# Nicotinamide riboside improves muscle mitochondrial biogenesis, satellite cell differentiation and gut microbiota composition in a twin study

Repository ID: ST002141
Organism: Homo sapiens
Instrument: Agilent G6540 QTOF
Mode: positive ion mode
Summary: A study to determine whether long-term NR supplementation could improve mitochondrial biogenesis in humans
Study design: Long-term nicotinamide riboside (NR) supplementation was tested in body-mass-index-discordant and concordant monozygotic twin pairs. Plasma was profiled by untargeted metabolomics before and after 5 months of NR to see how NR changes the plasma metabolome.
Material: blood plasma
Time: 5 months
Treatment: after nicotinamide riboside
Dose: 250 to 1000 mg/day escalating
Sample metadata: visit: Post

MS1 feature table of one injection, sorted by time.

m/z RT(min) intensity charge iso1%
255.146 1.44 7.7e2 - -
1069.586 1.44 5.3e2 - -
672.520 1.44 4.5e2 - -
671.321 1.44 3.8e2 - -
1043.134 1.45 1.2e3 1 61
782.968 1.45 9.6e2 2 56
761.586 1.45 7.7e2 - -
1278.294 1.45 6.9e2 - -
166.063 1.46 2.1e3 - -
1019.135 1.46 2.0e3 1 32
554.393 1.46 1.3e3 - -
1031.133 1.46 1.3e3 2 91
1508.985 1.46 1.3e3 1 85
498.176 1.46 1.2e3 - -
1532.980 1.46 6.4e2 1 95
1044.585 1.47 1.6e3 1 63
313.274 1.47 1.5e3 - -
1029.632 1.47 1.3e3 2 97
523.298 1.47 1.1e3 - -
104.107 1.47 1.1e3 - -
770.464 1.47 1.1e3 2 134
497.255 1.47 8.6e2 - -
1253.901 1.47 7.3e2 1 56
1266.299 1.47 5.6e2 - -
599.437 1.47 5.4e2 - -
1277.901 1.47 4.8e2 - -
258.111 1.48 1.9e3 - -
541.448 1.48 6.6e2 - -
1484.992 1.48 6.2e2 1 90
186.125 1.48 5.2e2 - -
148.113 1.48 4.5e2 - -
540.309 1.48 4.5e2 - -
1035.637 1.48 4.4e2 - -
595.256 1.49 1.8e3 1 57
384.773 1.49 1.7e3 2 60
1011.642 1.49 1.5e3 1 45
208.134 1.49 9.8e2 - -
506.324 1.49 9.1e2 - -
769.966 1.49 4.6e2 - -
729.593 1.49 4.0e2 - -
